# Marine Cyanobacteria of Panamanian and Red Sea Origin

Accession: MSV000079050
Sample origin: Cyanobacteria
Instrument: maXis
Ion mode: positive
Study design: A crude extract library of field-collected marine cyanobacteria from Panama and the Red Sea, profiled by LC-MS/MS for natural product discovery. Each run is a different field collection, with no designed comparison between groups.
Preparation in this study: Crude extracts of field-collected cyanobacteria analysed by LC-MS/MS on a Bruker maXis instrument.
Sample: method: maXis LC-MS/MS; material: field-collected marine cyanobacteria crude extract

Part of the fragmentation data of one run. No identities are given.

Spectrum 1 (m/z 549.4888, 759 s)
m, 10-30%:
277.2044 547.3762 185.1284 528.4897 95.0828 186.1516
s, above 30% of base peak:
549.4858 199.1458 157.1021 547.4039

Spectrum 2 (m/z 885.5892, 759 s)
m, 10-30%:
547.2672 610.2778 549.2472 565.2826 882.5433
s, above 30% of base peak:
885.5886 607.2922 609.2711 606.2830 608.2875

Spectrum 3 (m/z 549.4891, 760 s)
s, above 30% of base peak:
313.1777 298.3471 549.4811 546.4741 472.3801 205.1486 265.2064 376.2757 203.1028 203.1396

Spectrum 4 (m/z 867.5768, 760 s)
w, below 10%:
595.2806 459.2165
m, 10-30%:
534.2579
s, above 30% of base peak:
593.2787 533.2569 592.2703 594.2795

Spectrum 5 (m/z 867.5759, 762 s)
w, below 10%:
595.2825
m, 10-30%:
534.2602
s, above 30% of base peak:
593.2802 533.2581 592.2714 594.2811

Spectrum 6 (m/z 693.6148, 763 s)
w, below 10%:
474.3771 147.1140 409.3368 353.2870
m, 10-30%:
380.3156 381.3181 350.2711 116.0719 352.2838
s, above 30% of base peak:
693.6152

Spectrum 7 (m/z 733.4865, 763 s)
m, 10-30%:
381.3139 730.5368 731.5276 279.0833 236.1498 561.3478 472.3731 730.5224
s, above 30% of base peak:
733.4860 380.3172

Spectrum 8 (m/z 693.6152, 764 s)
w, below 10%:
350.2657 439.3834 691.1284 411.3592 691.4543
m, 10-30%:
380.3145 458.3842 116.0695 381.3175
s, above 30% of base peak:
693.6096

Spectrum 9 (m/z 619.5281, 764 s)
w, below 10%:
617.4231 298.2302 616.5233 137.1283 599.5063 598.5074 616.4569 145.1057 133.0829
s, above 30% of base peak:
619.5247

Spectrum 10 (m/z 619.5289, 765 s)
w, below 10%:
617.4211 617.5104 581.5056 616.4886 278.1273 146.1163 616.4363 616.5734 319.7685
s, above 30% of base peak:
619.5275

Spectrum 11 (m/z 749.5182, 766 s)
w, below 10%:
747.5062 486.3786 408.3441 745.6321 746.4856
m, 10-30%:
495.2892 747.6615 496.2935 406.3328
s, above 30% of base peak:
749.5142

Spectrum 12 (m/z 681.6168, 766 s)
m, 10-30%:
472.3633 446.3496 338.2677 679.5937 678.4728 454.3545 678.5761 474.3744
s, above 30% of base peak:
681.6135 236.1488

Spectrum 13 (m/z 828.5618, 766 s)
m, 10-30%:
825.5483 825.6293 768.5343 657.4261 374.1588 332.1517 769.5352 295.1179 826.6263
s, above 30% of base peak:
828.5569

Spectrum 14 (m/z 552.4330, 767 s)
m, 10-30%:
550.5373 119.0856 145.0988 157.1027 337.2441
s, above 30% of base peak:
550.6306 552.4340 472.3672 205.1577 336.2431

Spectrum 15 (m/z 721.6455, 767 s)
m, 10-30%:
236.1489 472.3662 439.3869 378.2970 502.4128 474.3840
s, above 30% of base peak:
721.6449 380.3143 719.6285 488.3966

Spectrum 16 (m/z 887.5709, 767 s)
m, 10-30%:
606.2778 547.2640 539.2449 548.2712
s, above 30% of base peak:
887.5729 609.2723 607.2874 885.5880 610.2665 608.2897

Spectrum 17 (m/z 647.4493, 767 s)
w, below 10%:
193.0618 423.1928 645.5497 286.1400 645.4606 536.3246 291.0647
m, 10-30%:
535.3240 645.4924
s, above 30% of base peak:
647.4449

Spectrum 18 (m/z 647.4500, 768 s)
w, below 10%:
645.4888 423.1998 304.1515 350.1617 536.3291 513.9119 211.0562 193.0527
m, 10-30%:
535.3249
s, above 30% of base peak:
647.4485

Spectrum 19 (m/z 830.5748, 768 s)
m, 10-30%:
770.5472 334.1668 295.1172 771.5628 769.5384 352.1797 768.5290 277.1096
s, above 30% of base peak:
830.5737 828.5609

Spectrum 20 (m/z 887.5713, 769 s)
m, 10-30%:
549.2482 611.2775 539.2364 550.2542 608.2711
s, above 30% of base peak:
887.5652 609.2701 885.5873 610.2751 607.2901

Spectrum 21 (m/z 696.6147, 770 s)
m, 10-30%:
460.3996 459.3842 380.3151 236.1491 381.3144
s, above 30% of base peak:
696.6134 693.6099 458.3830 694.6146 474.3770

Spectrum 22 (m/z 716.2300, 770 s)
m, 10-30%:
378.3023 116.0721
s, above 30% of base peak:
380.3155 713.6028 712.6138 474.3800 236.1470 445.1190 714.5981 371.1015

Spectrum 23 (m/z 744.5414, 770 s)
m, 10-30%:
575.3538 269.1013 223.0943 632.4165 233.0818
s, above 30% of base peak:
744.5394 742.5236 251.0927 406.3320 205.0869

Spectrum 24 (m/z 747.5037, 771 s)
w, below 10%:
223.0954
m, 10-30%:
406.3308 687.4812 205.0854 575.3583 269.1002 744.5408 233.0808
s, above 30% of base peak:
747.5009 251.0917

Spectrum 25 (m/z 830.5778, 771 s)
w, below 10%:
295.1183 658.4307 718.4495 306.1704 242.1564 352.1776
m, 10-30%:
828.5566 334.1644 770.5516
s, above 30% of base peak:
830.5745

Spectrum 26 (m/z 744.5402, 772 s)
m, 10-30%:
575.3553 269.0996 233.0798 463.2278 317.1711
s, above 30% of base peak:
251.0919 744.5342 406.3304 742.5218 205.0874

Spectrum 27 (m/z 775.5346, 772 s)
w, below 10%:
406.3287
m, 10-30%:
514.3755 495.2894 252.1435 522.3086 521.3080 663.4084 773.5874 772.6024
s, above 30% of base peak:
775.5313

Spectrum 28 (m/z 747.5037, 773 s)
m, 10-30%:
269.1019 406.3332 687.4796 233.0822 575.3527 635.3730 744.5381 745.5404
s, above 30% of base peak:
747.5020 251.0922

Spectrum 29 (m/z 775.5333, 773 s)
w, below 10%:
147.1169 495.2945 496.3037 146.1166 521.3063 773.5934 663.4000 116.0719
m, 10-30%:
514.3690
s, above 30% of base peak:
775.5359

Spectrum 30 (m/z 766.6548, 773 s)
m, 10-30%:
500.3968 502.4115 764.6602 406.3351 763.6786 762.6932 502.4722 763.5962
s, above 30% of base peak:
766.6543 236.1470

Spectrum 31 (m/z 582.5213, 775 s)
w, below 10%:
197.1339 579.5458 217.1604 490.3440 580.5198 490.3882 189.1418
m, 10-30%:
580.5745 531.5052
s, above 30% of base peak:
582.5238

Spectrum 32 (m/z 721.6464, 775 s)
w, below 10%:
352.2858
m, 10-30%:
381.3204 488.3940 116.0713 236.1501 472.3661 719.6293 439.3906
s, above 30% of base peak:
721.6451 380.3161

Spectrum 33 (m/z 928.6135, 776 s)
w, below 10%:
344.1900 373.1866 326.1770 280.1682 926.6570
m, 10-30%:
390.1918 868.5930 869.5914 372.1779
s, above 30% of base peak:
928.6125

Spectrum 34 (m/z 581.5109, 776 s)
w, below 10%:
578.6608 123.1210 147.1178 490.3371 579.5793 105.0697 414.3163 459.7866
m, 10-30%:
133.1006
s, above 30% of base peak:
581.5103

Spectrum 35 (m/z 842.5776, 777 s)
w, below 10%:
521.2509 782.5552
m, 10-30%:
346.1658 565.2434 503.2463 566.2465 783.5585 328.1550 318.1701
s, above 30% of base peak:
842.5762

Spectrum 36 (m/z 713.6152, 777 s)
m, 10-30%:
473.3683 472.3625 237.1535
s, above 30% of base peak:
710.5891 713.6129 474.3782 236.1500 711.5925 709.5816 475.3834

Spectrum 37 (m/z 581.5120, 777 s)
w, below 10%:
579.5776 550.4230 165.1317 151.1135 217.1568 158.1072 566.5515
m, 10-30%:
175.1454 578.4479
s, above 30% of base peak:
581.5112

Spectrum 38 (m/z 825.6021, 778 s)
m, 10-30%:
334.1596 255.2273 823.2391 486.3575 823.6114 822.6442 768.5352
s, above 30% of base peak:
146.1171 825.6129 227.2006

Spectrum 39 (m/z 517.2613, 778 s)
w, below 10%:
515.3586 489.2308 515.4016 461.2748 208.2162 488.3613 105.8882 434.2347
m, 10-30%:
488.2185
s, above 30% of base peak:
517.2584

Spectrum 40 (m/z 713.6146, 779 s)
m, 10-30%:
473.3625 472.3612 475.3802 488.3916
s, above 30% of base peak:
710.5847 474.3763 713.6094 236.1491 711.5943 709.5744

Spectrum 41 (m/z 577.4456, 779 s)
w, below 10%:
575.3713 296.2984 138.0926 227.2126
m, 10-30%:
295.1865 574.5333 575.5264 535.3986 195.1187
s, above 30% of base peak:
577.4432

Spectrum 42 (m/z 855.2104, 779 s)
m, 10-30%:
356.0700 372.0985 371.1003 355.0691 373.0993 853.6548 852.6539 299.0623 357.0659
s, above 30% of base peak:
855.2037

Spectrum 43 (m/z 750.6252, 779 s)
m, 10-30%:
269.0993 233.0792
s, above 30% of base peak:
747.5002 747.6564 251.0906 748.6628 748.5082 750.6244 406.3295 407.3354

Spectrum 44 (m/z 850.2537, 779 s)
m, 10-30%:
341.0162 285.0085
s, above 30% of base peak:
371.0994 355.0692 445.1176 299.0612 847.5464 373.0971 356.0724 359.0270

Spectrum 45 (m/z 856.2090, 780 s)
w, below 10%:
357.0691 447.1197 374.1020 301.0618 853.2444 853.6567
m, 10-30%:
355.0725 371.0996 373.0969
s, above 30% of base peak:
856.2092

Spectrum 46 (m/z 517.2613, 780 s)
w, below 10%:
189.1651 500.4307 206.1187 515.4440 490.2311
m, 10-30%:
488.2138 489.2230 515.3534 489.2691
s, above 30% of base peak:
517.2611

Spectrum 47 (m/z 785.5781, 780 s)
w, below 10%:
783.6560 781.6325 782.6459 502.4128 499.3924 502.1970 388.0840 562.2284
m, 10-30%:
146.1169
s, above 30% of base peak:
785.5750

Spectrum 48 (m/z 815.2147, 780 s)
m, 10-30%:
221.0838 281.0512 149.0455 357.0686 429.0912 503.1085
s, above 30% of base peak:
355.0709 356.0723 239.0949 299.0619

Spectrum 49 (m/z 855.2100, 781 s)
w, below 10%:
372.1024 299.0644 359.0278 445.1168
m, 10-30%:
355.0703 357.0701 371.1007 356.0717 373.1000
s, above 30% of base peak:
855.2081

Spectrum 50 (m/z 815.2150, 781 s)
m, 10-30%:
299.0626 356.0706 281.0511 239.0957 357.0671 221.0848 149.0452 429.0895 285.0094
s, above 30% of base peak:
355.0709

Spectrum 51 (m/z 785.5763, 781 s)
w, below 10%:
390.0732 783.6467 764.6255 522.3735 781.6270 500.4145
m, 10-30%:
146.1163 502.4120 782.6608
s, above 30% of base peak:
785.5772

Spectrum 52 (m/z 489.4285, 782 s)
w, below 10%:
264.2664 196.1739 471.4462 487.3193 475.4375
s, above 30% of base peak:
489.4291

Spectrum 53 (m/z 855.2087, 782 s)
w, below 10%:
266.9989 373.0980
m, 10-30%:
355.0715 356.0713 371.1004 357.0689 299.0615 285.0111 372.1010
s, above 30% of base peak:
855.2056

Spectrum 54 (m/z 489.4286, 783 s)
w, below 10%:
221.1446 487.3156 487.5027 308.2949 381.2480
s, above 30% of base peak:
489.4265

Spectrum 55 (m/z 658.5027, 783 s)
m, 10-30%:
549.3376 161.0603 656.4850 179.0693 377.1929
s, above 30% of base peak:
225.0766 658.4998 489.3178 207.0661 601.4426

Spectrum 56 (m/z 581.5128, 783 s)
w, below 10%:
578.5640 183.1164
m, 10-30%:
324.2505 403.2993 133.0995 225.0707 355.2151 145.0990 209.1351
s, above 30% of base peak:
581.5107

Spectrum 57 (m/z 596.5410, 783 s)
w, below 10%:
136.0601 355.0740 279.2079 175.1441 311.3070
m, 10-30%:
594.5980 593.5881 310.3108
s, above 30% of base peak:
596.5384 594.5226

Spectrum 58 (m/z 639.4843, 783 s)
m, 10-30%:
467.3348 264.1226 189.0562 179.0708 226.0783 161.0584
s, above 30% of base peak:
225.0760 243.0856 355.2116 207.0645

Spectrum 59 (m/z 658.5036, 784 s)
m, 10-30%:
207.0665 549.3408 179.0701 546.3786 377.1924 161.0593
s, above 30% of base peak:
225.0758 658.5021 489.3203 601.4431

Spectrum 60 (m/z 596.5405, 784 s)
w, below 10%:
311.3103 593.5941 593.4766 480.4621 343.9892 212.1007
m, 10-30%:
594.6087 310.3098
s, above 30% of base peak:
596.5396 594.5235

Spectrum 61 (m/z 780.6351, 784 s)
m, 10-30%:
778.6196 778.6714 777.6742 500.3936 764.6434 514.3740 236.1506 104.1086
s, above 30% of base peak:
780.6337 146.1178

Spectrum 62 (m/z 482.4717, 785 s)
w, below 10%:
480.4571 328.2954 300.2638 480.5546
s, above 30% of base peak:
482.4698

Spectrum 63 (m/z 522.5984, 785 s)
w, below 10%:
195.1197 520.4184 171.1198 145.1012 270.3146 240.2360 282.2719 134.0957 311.3118
s, above 30% of base peak:
522.5995

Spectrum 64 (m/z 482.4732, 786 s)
w, below 10%:
134.0910 479.4284 480.4498 385.3152 450.3851 328.3009 480.5684 479.2532 342.3145
s, above 30% of base peak:
482.4707

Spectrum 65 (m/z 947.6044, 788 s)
m, 10-30%:
945.6396 607.2576 146.1163 377.1216 337.1285 944.6413 425.3206 625.2632 945.5599
s, above 30% of base peak:
947.6047

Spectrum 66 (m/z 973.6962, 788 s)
m, 10-30%:
447.3110 858.6059 551.3973 550.2595 335.2227 550.3746 859.6228
s, above 30% of base peak:
973.6882 549.3766 609.2698

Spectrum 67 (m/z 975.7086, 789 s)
m, 10-30%:
859.6172 447.3144 609.2698 550.3727 549.3740 550.2473
s, above 30% of base peak:
975.7076 860.6283 973.5994 973.7024

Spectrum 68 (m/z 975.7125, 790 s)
m, 10-30%:
551.3929 859.6313 973.6077 433.2900 549.3744 608.2672 447.3122 860.6212 973.6877
s, above 30% of base peak:
975.7142

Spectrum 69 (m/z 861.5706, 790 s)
w, below 10%:
565.2491
m, 10-30%:
594.2796 859.5968 858.6006 534.2617 859.5043
s, above 30% of base peak:
593.2759 533.2582 861.5705 592.2717

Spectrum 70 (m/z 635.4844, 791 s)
w, below 10%:
354.2339 295.1905 632.4936 146.1215 632.4039 433.3217 225.0761
m, 10-30%:
353.2333 633.4187
s, above 30% of base peak:
635.4871

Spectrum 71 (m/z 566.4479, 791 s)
m, 10-30%:
151.1089 105.0688 197.1308 175.1443 173.1325
s, above 30% of base peak:
566.4451 474.3844 153.1260 157.1015 475.3872

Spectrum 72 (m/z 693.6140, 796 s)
w, below 10%:
456.3670
m, 10-30%:
459.3878 380.3144 352.2855 350.2667 411.3674 472.3579
s, above 30% of base peak:
693.6169 458.3876 460.3965

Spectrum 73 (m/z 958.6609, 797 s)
m, 10-30%:
898.6398 370.1567 204.0889 168.0726 331.1142 186.0748
s, above 30% of base peak:
958.6590 956.6456 349.1314 388.1753

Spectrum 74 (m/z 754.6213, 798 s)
w, below 10%:
516.3890 736.6161 737.6188 498.3847 132.1001
m, 10-30%:
752.6411 751.6502 104.1069 236.1506
s, above 30% of base peak:
754.6171

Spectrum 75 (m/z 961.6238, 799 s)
w, below 10%:
321.1371 350.1251 902.6075 303.1176
m, 10-30%:
349.1283 898.6321 899.6363
s, above 30% of base peak:
961.6205 959.6649 958.6564

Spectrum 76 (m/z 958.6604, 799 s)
m, 10-30%:
349.1291 898.6267 303.1219 331.1207 350.1278 901.5970 360.1775 902.6082
s, above 30% of base peak:
958.6588 956.6414

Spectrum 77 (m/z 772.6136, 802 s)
m, 10-30%:
770.6391 768.7168 186.0756 263.0977 236.1431 770.1559 769.6270
s, above 30% of base peak:
772.6141 768.6401 663.4073

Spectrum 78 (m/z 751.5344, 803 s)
w, below 10%:
495.2926 469.2738 408.3340 380.3186
m, 10-30%:
748.6620 747.6633 749.6725 497.3110 406.3343
s, above 30% of base peak:
751.5345

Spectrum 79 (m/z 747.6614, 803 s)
w, below 10%:
466.4079 549.4906 498.3111 313.2763
m, 10-30%:
497.3088 495.2913 407.3340 465.4112
s, above 30% of base peak:
747.6624 406.3323

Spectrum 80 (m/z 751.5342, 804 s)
w, below 10%:
469.2779 496.3027 498.3112 313.2778
m, 10-30%:
497.3076 406.3323 747.6631 748.6649 495.2925
s, above 30% of base peak:
751.5358

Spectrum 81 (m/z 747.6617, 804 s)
w, below 10%:
495.2912 496.3022 311.2564 466.4030 465.4021 380.3128
m, 10-30%:
497.3070 407.3346
s, above 30% of base peak:
747.6620 406.3328

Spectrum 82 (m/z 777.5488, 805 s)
w, below 10%:
502.4092 524.3228
m, 10-30%:
267.0873 523.3297 406.3317 775.6926 496.3084
s, above 30% of base peak:
777.5504 495.2926 775.5498

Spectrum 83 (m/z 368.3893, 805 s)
w, below 10%:
102.0909 355.0667
s, above 30% of base peak:
368.3886

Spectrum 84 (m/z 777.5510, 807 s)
w, below 10%:
523.3278 496.2955 524.3351 525.3384 243.0833 514.3755
m, 10-30%:
495.2927 775.5350 775.6871
s, above 30% of base peak:
777.5527

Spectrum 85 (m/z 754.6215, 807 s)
w, below 10%:
496.3042 495.2881
m, 10-30%:
751.6516 104.1084 497.3113 325.0906
s, above 30% of base peak:
754.6240 751.5347 752.5363 752.6467

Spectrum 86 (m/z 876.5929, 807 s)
m, 10-30%:
815.5687 594.2842 593.2784 874.6268 324.1134
s, above 30% of base peak:
876.5917 873.6226 323.1124 305.1006 872.5974

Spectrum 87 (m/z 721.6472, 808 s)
w, below 10%:
116.0710 719.6249 608.4109 458.3835 496.2895 382.3245
m, 10-30%:
439.3889 381.3187
s, above 30% of base peak:
721.6439 380.3163

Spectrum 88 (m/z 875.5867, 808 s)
m, 10-30%:
323.1137 593.2753 305.1019 871.5702 815.5654 592.2674 594.2799
s, above 30% of base peak:
875.5848 872.6140 873.6238

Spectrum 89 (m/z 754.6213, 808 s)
w, below 10%:
132.1042 313.2736 751.6495 474.3810 750.6421
m, 10-30%:
752.6397 751.5306 752.5306 104.1068
s, above 30% of base peak:
754.6174

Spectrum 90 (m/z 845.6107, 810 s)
m, 10-30%:
842.6475 436.2256 785.5775 297.0948 783.5861 279.0880 566.2508 825.5578
s, above 30% of base peak:
845.6106 843.5753

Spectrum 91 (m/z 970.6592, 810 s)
m, 10-30%:
146.1155 418.1830 910.6324 441.3568 911.6429 372.1870 400.1795 967.5589 853.6783
s, above 30% of base peak:
970.6595

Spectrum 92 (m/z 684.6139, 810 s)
m, 10-30%:
460.4042 475.4167 680.6136 236.1470
s, above 30% of base peak:
684.6116 474.4181 681.6163 682.6063 682.5640 461.4018

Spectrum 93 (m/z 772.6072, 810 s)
s, above 30% of base peak:
495.2930 769.6418 339.2894 772.6009 768.6396 313.2777 523.3220 769.7088 236.1497 770.6074

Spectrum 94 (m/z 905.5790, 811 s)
m, 10-30%:
547.2326 608.2581
s, above 30% of base peak:
905.5776 627.2822 903.5649 607.2544 626.2737 625.2652 567.2609 628.2836

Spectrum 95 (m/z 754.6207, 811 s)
m, 10-30%:
751.6571 751.5208 752.5350 104.1073 132.1028 750.6196 474.3799 500.4047
s, above 30% of base peak:
754.6208 752.6412

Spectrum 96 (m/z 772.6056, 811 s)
m, 10-30%:
497.3044 337.2739
s, above 30% of base peak:
769.6365 772.6061 768.6439 521.3035 495.2941 770.6441 311.2550 252.1445

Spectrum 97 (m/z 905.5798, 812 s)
s, above 30% of base peak:
607.2552 905.5771 627.2796 903.5671 626.2730 625.2657 567.2587 608.2571 628.2819 547.2354

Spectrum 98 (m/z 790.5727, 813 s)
w, below 10%:
280.0935 677.4207 235.0976
m, 10-30%:
678.4482 788.6025 279.0878 786.6008 565.2923
s, above 30% of base peak:
790.5710 787.6097

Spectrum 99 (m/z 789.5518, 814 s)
w, below 10%:
729.5291 730.5284 678.4216 189.0957
m, 10-30%:
787.5947 786.5898 279.0881 235.1027 677.4291
s, above 30% of base peak:
789.5496

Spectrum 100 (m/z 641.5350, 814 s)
w, below 10%:
283.2670 311.2031 361.3152 251.2359 416.3733 638.4659
s, above 30% of base peak:
641.5340 639.5555

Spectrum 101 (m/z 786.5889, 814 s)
m, 10-30%:
505.2794 207.1035 729.5295 235.0957 617.4067 730.5215 674.4605
s, above 30% of base peak:
786.5946 279.0864 677.4282

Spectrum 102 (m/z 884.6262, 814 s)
m, 10-30%:
881.6932 869.5540
s, above 30% of base peak:
884.6173 609.2672 607.2942 592.2667 591.2641 608.2684 870.5574 593.2806

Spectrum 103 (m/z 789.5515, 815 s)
w, below 10%:
677.4186 786.5875 297.0941 730.5322 617.4023 505.2758
m, 10-30%:
279.0863 729.5297 787.5972
s, above 30% of base peak:
789.5496

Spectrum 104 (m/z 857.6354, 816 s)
w, below 10%:
814.5113 813.5061 581.2657 361.1994 251.0907 520.4376 338.1889 855.6651 853.6642
s, above 30% of base peak:
857.6309

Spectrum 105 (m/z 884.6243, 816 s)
m, 10-30%:
575.2657 591.2532 355.0686 374.1629 531.2384
s, above 30% of base peak:
884.6205 592.2670 609.2769 429.0867 593.2738

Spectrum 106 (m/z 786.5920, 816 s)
m, 10-30%:
261.0762
s, above 30% of base peak:
279.0873 786.5848 729.5253 297.0959 677.4236 730.5262 235.0961 505.2746 617.4023

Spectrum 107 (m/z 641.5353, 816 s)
w, below 10%:
122.1034 233.1876
m, 10-30%:
416.3759 639.4092 638.6364 265.2585 417.3736 283.2651
s, above 30% of base peak:
641.5325 639.5530

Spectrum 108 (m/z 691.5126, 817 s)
w, below 10%:
456.3608 458.3808 472.3638 460.3593
m, 10-30%:
689.5005 579.3859 236.1495 580.3859
s, above 30% of base peak:
691.5082 380.3175

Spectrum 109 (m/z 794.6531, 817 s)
m, 10-30%:
792.5596 792.6646 678.4296 279.0874 792.7109 261.0771 679.4278
s, above 30% of base peak:
791.5530 790.5540 794.6412

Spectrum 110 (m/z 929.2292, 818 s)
m, 10-30%:
357.0702 356.0710 359.0302 285.0100 926.2679 371.1017 445.1180 223.0640
s, above 30% of base peak:
929.2241 355.0701

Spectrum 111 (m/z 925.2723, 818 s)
m, 10-30%:
925.2664
s, above 30% of base peak:
355.0700 371.1012 445.1195 285.0084 281.0519 357.0695 356.0732 359.0301 299.0619

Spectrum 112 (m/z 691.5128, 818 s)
m, 10-30%:
689.4973 458.3828 380.3118 472.3588 467.2648 460.3643 236.1508 381.3239 579.3810
s, above 30% of base peak:
691.5104

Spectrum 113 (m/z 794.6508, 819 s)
m, 10-30%:
279.0867 731.5399 792.6636 280.0916 792.7184 618.4030
s, above 30% of base peak:
790.5505 791.5571 794.6548 792.5629

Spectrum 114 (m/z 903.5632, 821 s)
m, 10-30%:
627.2813 884.5306 503.2348 592.2581 608.2550 886.5583 625.2807
s, above 30% of base peak:
903.5591 901.5466 607.2509

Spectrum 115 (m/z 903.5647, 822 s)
m, 10-30%:
885.5506 886.5616 883.5406 504.2458 550.2507 609.2712
s, above 30% of base peak:
903.5654 901.5496 607.2540 591.2562

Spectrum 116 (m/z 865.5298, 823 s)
w, below 10%:
519.3614 862.5516 863.5834 534.2538 502.4073 594.2777
m, 10-30%:
865.5220
s, above 30% of base peak:
593.2757 592.2706 533.2542

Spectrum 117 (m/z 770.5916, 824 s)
m, 10-30%:
503.3981 104.1074 236.1481
s, above 30% of base peak:
766.6490 767.6505 770.5861 768.6371 500.3924 501.3932 502.4013

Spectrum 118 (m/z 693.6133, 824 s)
m, 10-30%:
456.3654
s, above 30% of base peak:
693.6129 236.1511 380.3118 458.3829 690.4993 472.3599 691.5127 454.3542 459.3863
